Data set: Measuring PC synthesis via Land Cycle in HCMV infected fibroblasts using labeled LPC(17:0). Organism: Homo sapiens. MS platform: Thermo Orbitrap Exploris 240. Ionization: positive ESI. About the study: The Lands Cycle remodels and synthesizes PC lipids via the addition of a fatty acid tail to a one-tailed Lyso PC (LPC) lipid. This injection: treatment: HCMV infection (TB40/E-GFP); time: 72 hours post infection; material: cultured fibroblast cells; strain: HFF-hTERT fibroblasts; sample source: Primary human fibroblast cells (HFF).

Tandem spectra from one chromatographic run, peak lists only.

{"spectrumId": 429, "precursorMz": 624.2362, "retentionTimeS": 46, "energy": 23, "mz": [66.1135,73.5633,80.9479,86.8023,88.5034,135.8973,136.4964,136.8151,201.3994,251.5684,483.6852], "intensity": [0.767,0.682,1.000,0.734,0.774,0.806,0.741,0.816,0.739,0.908,0.847]}

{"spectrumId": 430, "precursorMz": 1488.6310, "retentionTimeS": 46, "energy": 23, "mz": [209.8663,308.0402,321.3496,711.3874,1044.8734,1309.9375], "intensity": [1.000,0.882,0.902,0.958,0.953,0.927]}

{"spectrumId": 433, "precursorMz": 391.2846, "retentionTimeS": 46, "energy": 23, "mz": [60.0380,88.9783,89.0660,89.9269,201.8794,202.0889,234.1616,311.9981,319.9045], "intensity": [0.588,0.939,0.626,0.551,0.548,1.000,0.654,0.624,0.632]}

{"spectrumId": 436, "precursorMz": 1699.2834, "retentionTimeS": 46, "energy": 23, "mz": [151.1723,228.2147,254.8144,514.4114,684.6693,774.3077,1300.6469], "intensity": [0.756,0.708,0.787,0.840,0.900,1.000,0.941]}

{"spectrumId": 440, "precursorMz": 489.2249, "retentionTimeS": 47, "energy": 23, "mz": [145.8747,176.0726,187.1156,195.8049,400.9852,489.2243], "intensity": [0.076,0.070,0.068,0.067,0.089,1.000]}

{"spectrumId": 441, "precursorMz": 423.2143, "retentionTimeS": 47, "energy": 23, "mz": [54.3253,64.7686,66.7360,82.8384,92.6212,94.8971,125.5354,147.6474,176.2947,185.6261,423.2147], "intensity": [0.084,0.086,0.083,0.086,0.087,0.083,0.083,0.076,0.095,0.082,1.000]}

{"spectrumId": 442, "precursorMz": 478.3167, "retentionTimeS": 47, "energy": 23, "mz": [71.5356,85.3860,93.9658,100.1885,101.8325,102.1647,127.6092,134.7535,142.1403,144.5352,289.1019], "intensity": [0.837,0.902,0.841,0.889,0.816,0.829,0.976,0.962,0.997,1.000,0.899]}

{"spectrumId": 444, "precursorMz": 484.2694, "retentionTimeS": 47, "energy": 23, "mz": [145.1078,215.8777,246.0957,265.1186,298.8107,300.2963,325.2018,352.7885,359.2959,406.0275,438.8458,484.2742], "intensity": [0.450,0.526,0.500,0.435,0.502,0.431,0.462,0.513,0.576,0.432,0.418,1.000]}

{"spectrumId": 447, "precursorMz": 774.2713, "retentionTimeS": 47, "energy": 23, "mz": [90.9770,137.1711,200.1250,273.0621,339.2798], "intensity": [0.929,0.896,0.957,1.000,0.870]}

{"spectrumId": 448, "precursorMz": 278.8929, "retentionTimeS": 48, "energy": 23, "mz": [67.0860,95.9339,210.9570,218.1243], "intensity": [0.682,1.000,0.724,0.689]}

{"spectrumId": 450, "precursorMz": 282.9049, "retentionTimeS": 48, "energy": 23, "mz": [99.0454,128.9147,270.1072], "intensity": [0.980,0.919,1.000]}

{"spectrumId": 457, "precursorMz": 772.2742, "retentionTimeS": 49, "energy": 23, "mz": [94.0282,123.8601,157.9250,187.9664,191.9891,206.8689,221.7459,295.1057,386.7415,715.2908], "intensity": [0.886,0.703,0.688,0.655,0.673,0.613,0.683,1.000,0.682,0.765]}

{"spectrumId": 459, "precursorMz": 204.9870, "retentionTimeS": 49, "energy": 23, "mz": [65.0090,88.9781,193.1883,204.9871], "intensity": [0.093,0.133,0.094,1.000]}

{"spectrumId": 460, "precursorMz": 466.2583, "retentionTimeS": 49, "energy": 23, "mz": [57.4748,80.5959,106.1842,230.9629,282.9511], "intensity": [1.000,0.820,0.784,0.729,0.815]}

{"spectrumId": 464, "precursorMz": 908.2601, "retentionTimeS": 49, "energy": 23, "mz": [101.9266,102.9555,120.1259,202.0889,203.0381,203.8062,430.0905,753.3526,758.4186], "intensity": [0.894,0.708,0.691,1.000,0.660,0.630,0.991,0.751,0.803]}

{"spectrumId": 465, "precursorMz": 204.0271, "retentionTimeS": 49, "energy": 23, "mz": [83.0376,88.9782,127.1363,131.8827,142.1614,151.9673,204.0267], "intensity": [0.117,0.216,0.110,0.118,0.112,0.109,1.000]}

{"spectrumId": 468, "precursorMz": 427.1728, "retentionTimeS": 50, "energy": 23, "mz": [50.1437,72.4062,75.9388,92.7297,98.2703,110.6206,149.7805,219.9788,427.1721], "intensity": [0.158,0.156,0.160,0.175,0.172,0.149,0.159,0.145,1.000]}

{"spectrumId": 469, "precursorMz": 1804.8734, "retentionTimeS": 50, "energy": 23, "mz": [180.3687,587.5378,693.0614,848.4520,1218.0455], "intensity": [0.811,0.832,0.887,0.879,1.000]}

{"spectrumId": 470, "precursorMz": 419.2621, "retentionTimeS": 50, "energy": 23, "mz": [57.8823,59.4421,70.5803,77.3373,102.7974,106.4026,147.0209,155.6512,213.5708,230.5655,295.8450,398.1379], "intensity": [0.831,0.982,0.870,0.926,0.852,0.914,1.000,0.795,0.776,0.812,0.819,0.805]}

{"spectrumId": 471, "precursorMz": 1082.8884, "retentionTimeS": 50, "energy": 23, "mz": [202.0888,213.8577,522.4562,674.1988], "intensity": [1.000,0.530,0.544,0.535]}

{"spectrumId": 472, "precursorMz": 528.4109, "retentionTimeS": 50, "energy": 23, "mz": [130.9916,271.7354,339.0436,362.7383,443.1140], "intensity": [1.000,0.986,0.965,0.942,0.985]}

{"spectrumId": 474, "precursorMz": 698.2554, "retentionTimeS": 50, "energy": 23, "mz": [78.8717,132.0874,239.0950,239.7819,264.7593,295.1039,364.3036,369.1236], "intensity": [0.413,0.429,0.812,0.605,0.454,1.000,0.488,0.695]}

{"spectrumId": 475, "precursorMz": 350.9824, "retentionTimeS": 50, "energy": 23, "mz": [71.0697,90.9767,97.9707,118.0785,195.8412,204.0254,242.2606,282.9048], "intensity": [0.320,1.000,0.335,0.305,0.311,0.357,0.342,0.640]}

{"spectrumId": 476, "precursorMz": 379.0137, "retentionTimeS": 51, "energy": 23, "mz": [53.4113,63.6966,64.3087,81.6744,83.1439,91.5976,125.0657,145.3572,152.2587,164.4066,202.0657,216.2581], "intensity": [0.566,0.613,0.579,0.659,0.599,0.562,0.565,0.689,0.637,0.622,1.000,0.647]}

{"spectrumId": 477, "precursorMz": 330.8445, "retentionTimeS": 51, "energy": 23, "mz": [71.7035,72.4363,82.2927,147.9085,227.1770], "intensity": [0.897,0.887,1.000,0.827,0.867]}

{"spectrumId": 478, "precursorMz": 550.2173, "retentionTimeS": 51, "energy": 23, "mz": [70.2777,72.4574,75.1558,104.6894,108.8151,131.2478,202.0658,207.6808,215.4342,471.4411], "intensity": [0.543,0.550,0.545,0.513,0.585,0.574,1.000,0.573,0.571,0.551]}

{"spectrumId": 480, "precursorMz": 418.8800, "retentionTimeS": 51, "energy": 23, "mz": [51.0805,119.0369,122.0973,243.7921], "intensity": [0.894,0.891,0.964,1.000]}

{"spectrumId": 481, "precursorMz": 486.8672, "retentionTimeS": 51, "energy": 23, "mz": [61.0885,72.9052,138.1532,144.8844,170.9310,370.0508,425.8567,445.8206,469.1810], "intensity": [1.000,0.821,0.833,0.816,0.932,0.935,0.840,0.971,0.926]}

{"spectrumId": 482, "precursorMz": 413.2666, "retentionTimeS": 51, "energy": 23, "mz": [71.9740,102.0392,133.9004,413.2656], "intensity": [0.151,0.167,0.202,1.000]}

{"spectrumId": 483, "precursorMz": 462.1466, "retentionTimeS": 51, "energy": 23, "mz": [52.6419,58.3353,59.4948,60.6153,63.4936,67.5493,102.7337,108.2050,137.3231,224.8110,269.1263,341.9297], "intensity": [0.819,0.789,0.953,0.779,0.841,0.992,0.858,0.811,1.000,0.810,0.812,0.969]}

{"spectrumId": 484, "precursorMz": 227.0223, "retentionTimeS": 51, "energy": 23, "mz": [66.5379,88.6550,133.5029,160.3388,184.8725], "intensity": [1.000,0.952,0.896,0.915,0.928]}

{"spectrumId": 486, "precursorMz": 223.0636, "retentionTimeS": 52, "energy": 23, "mz": [74.8948,76.9664,96.0859,223.0638], "intensity": [0.129,0.125,0.124,1.000]}

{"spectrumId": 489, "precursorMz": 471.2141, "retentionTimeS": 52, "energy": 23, "mz": [104.9603,118.0351,244.2769,338.9687,359.6903,383.7680,390.7465,471.2144], "intensity": [0.174,0.163,0.188,0.155,0.176,0.163,0.225,1.000]}

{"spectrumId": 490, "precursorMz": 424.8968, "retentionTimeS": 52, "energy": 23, "mz": [74.9679,77.9734,85.0463,202.0890], "intensity": [0.511,0.511,0.560,1.000]}

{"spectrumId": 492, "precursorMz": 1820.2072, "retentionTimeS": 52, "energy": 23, "mz": [174.3419,209.9432,225.7866,240.2239,251.2597,252.3223,266.1200,340.2529,349.7744,374.4276,384.9948,390.9729,423.8956,483.7662,498.9863,856.5469], "intensity": [0.728,0.756,0.848,1.000,0.784,0.873,0.880,0.829,0.733,0.800,0.923,0.818,0.871,0.838,0.751,0.867]}

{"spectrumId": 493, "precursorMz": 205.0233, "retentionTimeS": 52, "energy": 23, "mz": [84.9595,86.0570,88.9781,130.1013,162.0897,205.0231], "intensity": [0.104,0.087,0.201,0.097,0.107,1.000]}

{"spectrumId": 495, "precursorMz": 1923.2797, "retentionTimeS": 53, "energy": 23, "mz": [186.2798,202.0889,250.2915,331.1776,623.5209,1246.2867], "intensity": [0.524,1.000,0.555,0.574,0.683,0.617]}

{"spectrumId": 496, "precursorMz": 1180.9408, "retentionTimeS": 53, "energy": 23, "mz": [183.0597,235.8264,631.9357,660.3043,775.6215,908.1127], "intensity": [0.884,0.935,1.000,0.900,0.924,0.871]}

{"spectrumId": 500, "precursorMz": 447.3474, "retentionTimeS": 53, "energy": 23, "mz": [152.9131,202.0658,293.3281,392.0301], "intensity": [0.535,1.000,0.577,0.610]}

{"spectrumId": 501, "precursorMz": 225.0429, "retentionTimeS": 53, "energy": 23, "mz": [69.9892,85.0868,93.0884,103.0682,112.9469,128.1173,154.0616,225.0428], "intensity": [0.355,0.424,0.423,0.412,0.333,0.336,0.425,1.000]}

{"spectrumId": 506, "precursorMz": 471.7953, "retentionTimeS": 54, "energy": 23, "mz": [86.9278,87.0511,213.0452,294.2084], "intensity": [0.937,0.905,0.904,1.000]}

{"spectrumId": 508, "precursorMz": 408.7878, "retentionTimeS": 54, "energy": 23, "mz": [57.0422,134.1251,156.9089,185.1084,249.7387,254.1180,288.8301,318.7926,336.8027,369.0966,392.4849], "intensity": [0.180,0.193,0.198,0.189,0.172,0.194,0.180,1.000,0.396,0.172,0.180]}

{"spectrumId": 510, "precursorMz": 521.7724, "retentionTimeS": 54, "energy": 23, "mz": [66.0321,81.8664,139.1401,193.0701,195.8917,230.8915,432.8102,456.2870,461.9186,516.2231], "intensity": [0.773,0.817,0.804,0.810,1.000,0.785,0.767,0.789,0.959,0.887]}

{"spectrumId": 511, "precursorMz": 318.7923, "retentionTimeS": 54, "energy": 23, "mz": [58.0400,88.9781,90.0556,139.8447,202.0890], "intensity": [0.554,0.833,0.498,0.496,1.000]}

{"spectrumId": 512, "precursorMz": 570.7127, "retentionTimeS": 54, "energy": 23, "mz": [70.0454,251.2121,402.3387,420.0859,547.6500], "intensity": [0.887,0.974,0.990,0.950,1.000]}

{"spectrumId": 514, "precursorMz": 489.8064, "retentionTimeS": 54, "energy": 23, "mz": [74.9484,117.1466,246.8307,360.9255,449.2608,451.4228], "intensity": [0.809,0.782,1.000,0.881,0.780,0.874]}

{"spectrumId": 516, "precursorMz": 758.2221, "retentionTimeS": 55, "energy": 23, "mz": [80.9479,120.9328,149.0449,150.1685,163.1306,167.0554,202.0888,221.0851,225.0422,239.0954,281.0508,295.1038,299.0616,341.0171,355.0689,359.0284,415.0369,429.0887,503.1061,732.2652,758.2269], "intensity": [0.070,0.055,0.095,0.045,0.046,0.102,0.087,0.126,0.053,0.192,0.324,0.094,1.000,0.053,0.436,0.360,0.421,0.521,0.457,0.047,0.060]}

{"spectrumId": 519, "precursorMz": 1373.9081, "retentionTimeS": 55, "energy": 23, "mz": [158.9029,163.2009,287.0119,391.8395,608.1310,675.9708,965.2595,1008.3989,1101.8009], "intensity": [0.932,0.870,0.971,0.983,0.932,0.891,0.947,0.907,1.000]}

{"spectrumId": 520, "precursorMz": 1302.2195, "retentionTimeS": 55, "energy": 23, "mz": [140.8496,183.2041,196.8600,202.0887,244.2615,382.8858,462.6987,569.0640,620.6406,659.7714], "intensity": [0.722,0.604,0.642,1.000,0.729,0.824,0.662,0.684,0.897,0.854]}

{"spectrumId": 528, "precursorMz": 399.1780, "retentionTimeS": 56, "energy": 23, "mz": [83.0136,91.9371,140.8767,199.1095,279.7405,313.9012,342.9033,393.3783,399.1776], "intensity": [0.023,0.025,0.021,0.022,0.025,0.020,0.025,0.021,1.000]}

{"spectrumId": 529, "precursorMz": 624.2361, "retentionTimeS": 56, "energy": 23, "mz": [113.1172,239.0949,240.0000,295.1033,357.7763,361.2327,474.4823,524.3170], "intensity": [0.718,0.912,0.651,1.000,0.624,0.682,0.739,0.646]}
